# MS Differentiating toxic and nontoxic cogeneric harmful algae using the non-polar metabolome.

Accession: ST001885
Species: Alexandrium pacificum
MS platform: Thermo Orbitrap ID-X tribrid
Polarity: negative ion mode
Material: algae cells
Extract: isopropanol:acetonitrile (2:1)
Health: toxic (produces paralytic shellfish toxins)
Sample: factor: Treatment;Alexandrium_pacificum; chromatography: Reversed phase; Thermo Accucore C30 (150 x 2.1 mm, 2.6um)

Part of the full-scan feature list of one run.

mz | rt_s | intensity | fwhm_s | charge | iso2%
1409.894 | 402 | 2.7e5 | 3 | - | -
799.646 | 403 | 6.1e5 | 5 | 1 | 11
1359.879 | 403 | 2.8e5 | 4 | 1 | -
719.692 | 403 | 1.2e5 | 14 | - | -
724.610 | 403 | 2.4e5 | 3 | 1 | -
1868.442 | 404 | 6.6e5 | 3 | 1 | 87
705.576 | 404 | 4.7e5 | 3 | 1 | 13
1270.824 | 404 | 3.8e5 | 4 | 1 | 26
975.694 | 404 | 1.1e5 | 4 | 1 | -
946.692 | 405 | 2.9e5 | 4 | 1 | 34
1045.804 | 405 | 4.7e5 | 4 | 1 | 25
856.689 | 405 | 2.1e5 | 4 | 1 | -
1119.779 | 405 | 1.3e5 | 4 | - | -
1001.697 | 406 | 6.1e5 | 3 | 1 | -
1103.744 | 406 | 3.6e5 | 4 | 1 | 24
903.636 | 406 | 1.6e5 | 3 | 1 | -
680.631 | 406 | 1.2e5 | 3 | - | -
1409.895 | 406 | 5.1e5 | 3 | 1 | 47
720.371 | 406 | 3.2e5 | 3 | 1 | -
901.549 | 406 | 2.7e5 | 3 | 1 | -
1071.820 | 406 | 1.2e5 | 4 | 1 | -
861.683 | 407 | 3.2e5 | 3 | 1 | -
887.699 | 407 | 2.7e5 | 3 | 1 | -
1102.764 | 407 | 1.2e5 | 4 | - | -
1543.386 | 407 | 4.9e5 | 3 | 1 | -
785.575 | 407 | 1.9e5 | 4 | 1 | -
1281.832 | 408 | 3.6e5 | 4 | 1 | 27
905.640 | 408 | 3.0e5 | 4 | 1 | -
1001.710 | 408 | 1.6e5 | 7 | - | -
1309.863 | 408 | 2.3e5 | 4 | 1 | 42
1033.724 | 408 | 2.2e5 | 4 | 1 | -
944.741 | 409 | 1.5e5 | 3 | 1 | -
1193.750 | 410 | 4.4e5 | 3 | 1 | 29
1133.752 | 410 | 1.3e5 | 4 | 1 | -
1002.713 | 410 | 1.3e5 | 4 | - | -
643.532 | 410 | 1.2e5 | 4 | - | -
965.730 | 410 | 1.1e5 | 4 | 1 | -
1151.778 | 410 | 7.7e5 | 3 | 1 | 31
977.709 | 410 | 3.5e5 | 4 | 1 | 20
717.713 | 410 | 2.9e5 | 14 | 1 | -
855.709 | 410 | 1.8e5 | 2 | 1 | -
495.479 | 410 | 1.2e5 | 13 | - | -
753.530 | 410 | 1.2e5 | 2 | - | -
689.681 | 410 | 1.2e5 | 7 | 1 | -
593.587 | 410 | 1.2e5 | 8 | - | -
1157.752 | 410 | 1.1e5 | 4 | 1 | -
684.547 | 411 | 8.0e5 | 3 | - | -
1051.746 | 411 | 7.6e5 | 3 | 1 | 23
827.677 | 411 | 5.0e5 | 8 | 1 | -
957.683 | 411 | 2.7e5 | 5 | 1 | -
693.615 | 411 | 2.7e5 | 3 | 1 | -
701.549 | 411 | 2.3e5 | 3 | 1 | -
158.975 | 411 | 2.0e5 | 7 | - | -
641.536 | 411 | 1.8e5 | 3 | - | -
1005.756 | 411 | 1.8e5 | 3 | 1 | -
711.559 | 411 | 1.7e5 | 3 | - | -
1093.719 | 411 | 1.5e5 | 3 | 1 | -
1266.068 | 411 | 1.4e5 | 2 | 1 | -
509.495 | 411 | 1.3e5 | 16 | 1 | -
738.625 | 411 | 1.2e5 | 4 | - | -
173.435 | 411 | 1.2e5 | 21 | - | -
1004.729 | 411 | 1.1e5 | 2 | - | -
293.176 | 411 | 4.1e5 | 32 | 1 | -
231.932 | 411 | 2.6e5 | 9 | - | -
1196.841 | 411 | 1.8e5 | 4 | 1 | -
805.766 | 411 | 1.3e5 | 6 | - | -
779.641 | 411 | 1.1e5 | 3 | - | -
775.755 | 411 | 1.1e5 | 8 | - | -
1183.768 | 412 | 7.3e5 | 3 | 1 | 37
607.578 | 412 | 6.9e5 | 4 | 1 | -
1618.406 | 412 | 6.6e5 | 3 | 1 | 101
1027.725 | 412 | 6.1e5 | 8 | 1 | -
1617.405 | 412 | 4.0e5 | 3 | - | -
1171.732 | 412 | 3.9e5 | 4 | 1 | 26
523.511 | 412 | 1.1e5 | 13 | - | -
747.724 | 412 | 2.5e5 | 10 | 1 | -
1335.878 | 412 | 2.2e5 | 4 | 1 | 36
1177.793 | 412 | 1.8e5 | 4 | 1 | 37
914.731 | 412 | 1.2e5 | 3 | - | -
1127.778 | 413 | 4.9e5 | 3 | 1 | -
926.723 | 413 | 2.7e5 | 3 | 1 | -
1083.736 | 413 | 1.4e5 | 3 | 1 | 31
879.709 | 413 | 4.6e5 | 6 | 1 | 21
1222.857 | 413 | 4.0e5 | 4 | 1 | 33
1053.741 | 413 | 1.3e5 | 8 | 1 | -
765.625 | 413 | 1.3e5 | 4 | 1 | -
805.693 | 415 | 3.1e5 | 3 | 1 | -
1077.762 | 415 | 2.8e5 | 5 | 1 | -
905.725 | 415 | 2.7e5 | 5 | 1 | 25
1029.730 | 415 | 2.6e5 | 7 | 1 | -
1071.701 | 415 | 1.9e5 | 4 | 1 | -
1210.857 | 415 | 2.6e5 | 4 | 1 | -
1051.834 | 415 | 1.4e5 | 6 | 1 | -
1052.791 | 415 | 1.4e5 | 8 | 1 | -
728.641 | 415 | 1.3e5 | 4 | 1 | -
952.738 | 415 | 1.2e5 | 4 | 1 | -
1098.820 | 416 | 1.2e5 | 7 | 1 | -
723.578 | 416 | 1.2e5 | 3 | - | -
1205.825 | 416 | 1.2e5 | 2 | 1 | -
1031.745 | 416 | 3.4e5 | 3 | 1 | -
1691.423 | 416 | 2.4e5 | 3 | 1 | -
859.751 | 416 | 2.3e5 | 3 | 1 | -
1236.873 | 417 | 4.2e5 | 3 | 1 | 29
959.699 | 417 | 2.2e5 | 6 | 1 | -
1073.836 | 417 | 1.8e5 | 4 | 1 | 38
885.767 | 417 | 1.8e5 | 4 | 1 | -
953.710 | 418 | 1.1e5 | 6 | 1 | -
345.104 | 418 | 3.2e5 | 64 | 1 | -
985.714 | 419 | 2.3e5 | 6 | 1 | -
1262.940 | 419 | 1.7e5 | 3 | 1 | -
248.961 | 419 | 1.5e5 | 5 | - | -
1061.755 | 419 | 1.3e5 | 3 | 1 | -
1003.746 | 419 | 1.2e5 | 4 | 1 | -
1040.791 | 420 | 5.9e5 | 3 | 1 | 23
1015.779 | 420 | 1.2e5 | 3 | - | -
1135.768 | 420 | 1.2e5 | 4 | 1 | -
1014.775 | 420 | 1.1e5 | 4 | - | -
1537.901 | 421 | 3.0e5 | 3 | 1 | 48
1765.443 | 421 | 1.9e5 | 3 | 1 | -
944.736 | 421 | 1.6e5 | 4 | 1 | -
1121.750 | 422 | 4.6e5 | 3 | 1 | 28
748.403 | 422 | 2.4e5 | 3 | 1 | -
1094.838 | 422 | 2.0e5 | 4 | - | -
665.620 | 422 | 1.2e5 | 3 | - | -
1185.783 | 423 | 4.9e5 | 3 | 1 | 30
945.683 | 423 | 2.1e5 | 3 | 1 | -
1147.765 | 423 | 1.8e5 | 4 | 1 | -
831.709 | 423 | 1.5e5 | 3 | - | -
1106.797 | 423 | 1.4e5 | 3 | - | -
924.730 | 423 | 1.4e5 | 4 | 1 | -
721.647 | 423 | 1.4e5 | 4 | 1 | -
832.712 | 423 | 1.3e5 | 2 | - | -
1273.812 | 424 | 1.4e5 | 3 | 1 | 41
1085.752 | 424 | 1.2e5 | 3 | 1 | -
1105.793 | 424 | 1.2e5 | 4 | - | -
1028.791 | 425 | 3.5e5 | 4 | 1 | 25
1231.840 | 425 | 1.4e5 | 3 | 1 | 49
1111.768 | 425 | 4.1e5 | 4 | 1 | 26
1840.463 | 425 | 3.2e5 | 3 | 1 | -
1839.461 | 425 | 1.6e5 | 4 | - | -
759.760 | 425 | 1.3e5 | 13 | - | -
1099.732 | 426 | 1.4e5 | 3 | 1 | -
1057.760 | 426 | 1.4e5 | 3 | 1 | -
1137.783 | 426 | 1.7e5 | 4 | 1 | -
1034.789 | 427 | 2.8e5 | 3 | 1 | 15
1263.830 | 427 | 1.4e5 | 3 | 1 | 39
299.099 | 427 | 6.0e5 | 97 | - | -
713.574 | 428 | 8.2e5 | 3 | 1 | 9
609.594 | 428 | 6.3e5 | 4 | 1 | -
926.746 | 428 | 2.5e5 | 4 | 1 | 16
887.783 | 428 | 2.0e5 | 4 | 1 | 22
712.578 | 428 | 2.0e5 | 3 | - | -
933.756 | 428 | 1.7e5 | 4 | 1 | -
789.771 | 428 | 1.1e5 | 13 | 1 | -
1913.480 | 429 | 1.4e5 | 3 | 1 | -
957.725 | 429 | 1.2e5 | 3 | 1 | -
1148.810 | 430 | 1.7e5 | 8 | 1 | 40
913.798 | 430 | 1.4e5 | 3 | 1 | -
1060.768 | 430 | 1.3e5 | 3 | 1 | -
1162.825 | 430 | 1.9e5 | 4 | 1 | -
1037.780 | 430 | 1.9e5 | 4 | 1 | -
955.725 | 431 | 1.2e5 | 6 | 1 | -
982.744 | 431 | 1.1e5 | 7 | 1 | -
1565.931 | 431 | 2.4e5 | 3 | 1 | 49
1067.827 | 432 | 1.7e5 | 3 | - | -
981.741 | 433 | 1.5e5 | 6 | - | -
922.402 | 433 | 6.8e5 | 5 | 1 | 12
1108.853 | 433 | 2.4e5 | 4 | 1 | 34
158.975 | 434 | 4.7e5 | 6 | - | -
1465.900 | 434 | 1.5e5 | 3 | 1 | 51
1624.151 | 436 | 1.7e5 | 3 | 1 | 60
780.673 | 436 | 1.2e5 | 3 | 1 | -
1056.822 | 437 | 1.4e5 | 4 | 1 | 47
1082.838 | 437 | 3.5e5 | 8 | 1 | 31
749.678 | 437 | 3.0e5 | 3 | 1 | -
978.777 | 438 | 1.2e5 | 4 | 1 | -
1113.783 | 438 | 3.5e5 | 4 | 1 | 27
1051.796 | 439 | 1.1e5 | 8 | 1 | -
1383.927 | 440 | 4.1e5 | 4 | 1 | 53
1139.799 | 440 | 1.7e5 | 4 | 1 | -
776.434 | 440 | 1.5e5 | 4 | 1 | -
1265.846 | 440 | 1.2e5 | 3 | 1 | -
878.746 | 442 | 1.7e5 | 4 | 1 | -
1096.854 | 442 | 1.9e5 | 4 | 1 | 34
841.638 | 442 | 1.3e5 | 3 | 1 | -
1537.166 | 443 | 1.5e5 | 4 | 1 | 55
248.961 | 443 | 4.1e5 | 16 | - | -
1011.773 | 443 | 1.6e5 | 3 | 1 | -
316.948 | 443 | 1.3e5 | 14 | - | -
1523.055 | 444 | 1.7e5 | 5 | 1 | -
1449.115 | 445 | 1.3e5 | 4 | 1 | 47
873.683 | 445 | 1.2e5 | 4 | 1 | -
1108.854 | 447 | 1.8e5 | 4 | 1 | 32
1569.980 | 448 | 1.3e5 | 4 | 1 | 44
1588.084 | 449 | 1.1e5 | 4 | 1 | 51
1411.960 | 450 | 2.2e5 | 4 | 1 | 42
1453.932 | 450 | 1.6e5 | 4 | 1 | 53
904.762 | 450 | 1.8e5 | 4 | 1 | -
1635.167 | 450 | 1.1e5 | 4 | 1 | 58
880.741 | 452 | 2.5e5 | 4 | 1 | 29
950.433 | 452 | 3.7e5 | 4 | 1 | 10
1488.054 | 452 | 1.7e5 | 4 | 1 | 44
1514.069 | 454 | 2.0e5 | 4 | 1 | 44
593.082 | 455 | 1.1e5 | 13 | - | -
1451.130 | 456 | 1.4e5 | 4 | 1 | 45
1477.146 | 457 | 3.5e5 | 4 | 1 | 55
1503.161 | 457 | 1.4e5 | 4 | 1 | 43
906.778 | 458 | 2.1e5 | 4 | 1 | -
1502.069 | 459 | 1.2e5 | 4 | 1 | -
1435.993 | 460 | 1.6e5 | 4 | 1 | 60
1540.085 | 460 | 1.1e5 | 4 | 1 | 64
1019.845 | 462 | 1.6e5 | 4 | 1 | 30
1439.991 | 463 | 1.7e5 | 4 | 1 | 55
995.735 | 465 | 1.3e5 | 3 | 1 | -
1516.085 | 467 | 5.4e5 | 4 | 1 | 49
158.975 | 472 | 1.5e5 | 8 | - | -
978.464 | 472 | 1.3e5 | 3 | 1 | -
1530.101 | 475 | 1.5e5 | 4 | 1 | 47
1618.153 | 476 | 2.2e5 | 4 | 1 | 46
1519.192 | 476 | 1.3e5 | 4 | 1 | 56
1644.170 | 477 | 3.3e5 | 4 | 1 | -
1646.176 | 483 | 2.0e5 | 5 | - | -
1544.116 | 483 | 1.2e5 | 5 | 1 | 64
915.730 | 486 | 1.1e5 | 4 | 1 | -
384.935 | 492 | 2.4e5 | 10 | - | -
520.911 | 492 | 1.2e5 | 2 | - | -
452.923 | 493 | 2.2e5 | 4 | - | -
180.973 | 496 | 2.7e5 | 18 | - | -
257.052 | 496 | 1.5e5 | 7 | - | -
1359.083 | 501 | 1.2e5 | 4 | 1 | 38
520.911 | 504 | 1.9e5 | 8 | - | -
588.897 | 505 | 1.4e5 | 7 | - | -
1373.099 | 507 | 1.2e5 | 4 | 1 | 46
1034.527 | 524 | 1.4e5 | 4 | 1 | -
158.975 | 525 | 1.8e5 | 23 | - | -
452.923 | 529 | 4.6e5 | 21 | 1 | -
588.897 | 529 | 1.8e5 | 9 | - | -
442.894 | 529 | 1.2e5 | 10 | - | -
520.911 | 530 | 2.7e5 | 11 | - | -
257.052 | 533 | 1.3e5 | 8 | - | -
1337.869 | 533 | 1.1e5 | 6 | 1 | 53
316.948 | 535 | 3.8e5 | 63 | - | -
384.935 | 538 | 4.1e5 | 50 | - | -
578.868 | 541 | 1.2e5 | 17 | - | -
588.897 | 544 | 2.7e5 | 18 | - | -
391.001 | 544 | 1.6e5 | 207 | - | -
455.014 | 546 | 1.6e5 | 170 | - | -
520.911 | 549 | 3.3e5 | 20 | - | -
355.019 | 551 | 1.7e5 | 199 | - | -
510.882 | 553 | 1.3e5 | 19 | - | -
442.894 | 553 | 1.3e5 | 22 | - | -
593.082 | 567 | 1.5e5 | 12 | - | -
300.992 | 567 | 1.1e5 | 92 | - | -
583.038 | 580 | 1.2e5 | 129 | - | -
551.037 | 581 | 1.2e5 | 8 | - | -
218.989 | 581 | 1.1e5 | 38 | - | -
473.005 | 581 | 1.6e5 | 8 | - | -
555.007 | 581 | 1.2e5 | 18 | - | -
483.009 | 581 | 1.1e5 | 11 | - | -
423.007 | 591 | 1.8e5 | 65 | - | -
501.036 | 593 | 1.2e5 | 62 | - | -
323.013 | 594 | 1.5e5 | 44 | - | -
505.011 | 595 | 1.4e5 | 158 | - | -
358.994 | 595 | 1.3e5 | 181 | - | -
451.039 | 595 | 1.3e5 | 40 | - | -
551.037 | 595 | 1.2e5 | 17 | - | -
332.998 | 596 | 1.3e5 | 105 | - | -
593.082 | 596 | 1.7e5 | 41 | - | -
204.989 | 600 | 1.2e5 | 76 | - | -
226.995 | 609 | 1.1e5 | 38 | - | -
308.998 | 610 | 1.6e5 | 174 | - | -
1665.958 | 628 | 1.6e5 | 342 | - | -
248.961 | 636 | 4.7e5 | 110 | - | -
374.906 | 637 | 1.8e5 | 87 | - | -
636.827 | 664 | 1.2e5 | 36 | - | -
510.882 | 670 | 3.0e5 | 91 | - | -
306.919 | 671 | 1.7e5 | 92 | - | -
704.815 | 678 | 1.3e5 | 78 | - | -
772.802 | 678 | 1.3e5 | 69 | - | -
782.831 | 684 | 3.0e5 | 73 | - | -
646.856 | 691 | 3.2e5 | 79 | 1 | -
716.841 | 691 | 1.1e5 | 44 | - | -
580.865 | 692 | 1.6e5 | 71 | - | -
442.894 | 693 | 2.9e5 | 90 | - | -
512.879 | 693 | 1.2e5 | 77 | - | -
578.868 | 696 | 3.5e5 | 88 | - | -
714.844 | 698 | 3.2e5 | 82 | - | -
918.806 | 700 | 1.6e5 | 48 | - | -
648.853 | 701 | 1.2e5 | 74 | - | -
850.819 | 701 | 2.3e5 | 61 | - | -
986.794 | 701 | 1.4e5 | 10 | - | -
619.019 | 702 | 1.2e5 | 11 | - | -
341.004 | 703 | 1.9e5 | 9 | - | -
787.846 | 703 | 1.2e5 | 9 | - | -
501.036 | 703 | 1.2e5 | 8 | - | -
383.014 | 703 | 1.1e5 | 7 | - | -
293.176 | 703 | 4.2e5 | 4 | 1 | -
373.010 | 703 | 2.4e5 | 6 | - | -
405.017 | 703 | 2.2e5 | 8 | - | -
469.030 | 703 | 2.2e5 | 7 | - | -
355.019 | 703 | 2.1e5 | 7 | - | -
308.998 | 703 | 2.1e5 | 6 | - | -
437.023 | 703 | 2.0e5 | 6 | - | -
323.013 | 703 | 1.8e5 | 10 | - | -
537.018 | 703 | 1.8e5 | 7 | - | -
387.026 | 703 | 1.7e5 | 6 | - | -
391.001 | 703 | 1.7e5 | 7 | - | -
250.995 | 703 | 1.6e5 | 12 | - | -
483.009 | 703 | 1.5e5 | 5 | - | -
519.027 | 703 | 1.4e5 | 9 | - | -
551.033 | 703 | 1.4e5 | 6 | - | -
569.022 | 703 | 1.4e5 | 4 | - | -
451.002 | 703 | 1.4e5 | 4 | - | -
218.989 | 703 | 1.3e5 | 18 | - | -
629.024 | 703 | 1.3e5 | 4 | - | -
601.029 | 703 | 1.3e5 | 7 | - | -
440.998 | 703 | 1.2e5 | 8 | - | -
273.017 | 703 | 1.2e5 | 11 | - | -
268.986 | 703 | 1.2e5 | 4 | - | -
515.052 | 703 | 1.2e5 | 3 | - | -
547.022 | 703 | 1.2e5 | 7 | - | -
401.005 | 703 | 1.1e5 | 7 | - | -
418.996 | 703 | 1.1e5 | 7 | - | -
415.021 | 703 | 1.1e5 | 9 | - | -
298.996 | 703 | 1.1e5 | 10 | - | -
385.010 | 703 | 1.1e5 | 6 | - | -
299.099 | 704 | 3.7e5 | 8 | - | -
345.104 | 704 | 1.8e5 | 7 | - | -
487.020 | 704 | 1.7e5 | 7 | - | -
276.992 | 704 | 1.5e5 | 8 | - | -
351.008 | 704 | 1.5e5 | 4 | - | -
497.025 | 704 | 1.2e5 | 6 | - | -
861.851 | 704 | 1.2e5 | 7 | - | -
226.995 | 704 | 1.2e5 | 11 | - | -
429.267 | 705 | 2.0e5 | 3 | - | -
259.002 | 705 | 1.6e5 | 12 | - | -
451.039 | 705 | 1.4e5 | 6 | - | -
419.032 | 705 | 1.4e5 | 5 | - | -
473.005 | 705 | 1.2e5 | 6 | - | -
579.026 | 705 | 1.2e5 | 8 | - | -
337.029 | 705 | 1.2e5 | 7 | - | -
192.989 | 705 | 1.2e5 | 12 | - | -
241.011 | 705 | 1.1e5 | 9 | - | -
996.823 | 706 | 4.1e5 | 6 | - | -
894.841 | 706 | 2.1e5 | 4 | - | -
826.854 | 706 | 1.8e5 | 5 | - | -
962.829 | 706 | 1.5e5 | 4 | - | -
1098.804 | 706 | 1.2e5 | 7 | - | -
860.848 | 706 | 7.2e5 | 8 | - | -
928.835 | 706 | 5.6e5 | 7 | 1 | -
180.973 | 706 | 3.5e5 | 8 | - | -
1064.810 | 706 | 2.8e5 | 6 | - | -
758.866 | 706 | 2.1e5 | 6 | - | -
690.879 | 706 | 2.0e5 | 6 | - | -
1132.798 | 706 | 1.6e5 | 6 | - | -
1200.786 | 706 | 1.5e5 | 4 | - | -
604.871 | 706 | 1.1e5 | 6 | - | -
844.595 | 707 | 4.4e5 | 7 | 1 | -
634.505 | 707 | 2.4e5 | 4 | - | -
526.868 | 710 | 1.1e5 | 4 | - | -
594.854 | 710 | 1.1e5 | 3 | - | -
158.975 | 711 | 8.1e5 | 8 | 1 | 3
844.595 | 713 | 3.0e5 | 5 | 1 | 16
975.533 | 713 | 1.4e5 | 3 | 1 | -
813.480 | 713 | 1.1e5 | 4 | 1 | -
765.483 | 713 | 1.3e5 | 4 | - | -
197.808 | 715 | 1.5e5 | 3 | - | -
168.836 | 716 | 1.2e5 | 5 | - | -
221.843 | 718 | 1.4e5 | 3 | - | -
259.817 | 718 | 1.4e5 | 3 | - | -
164.836 | 719 | 2.8e5 | 2 | - | -
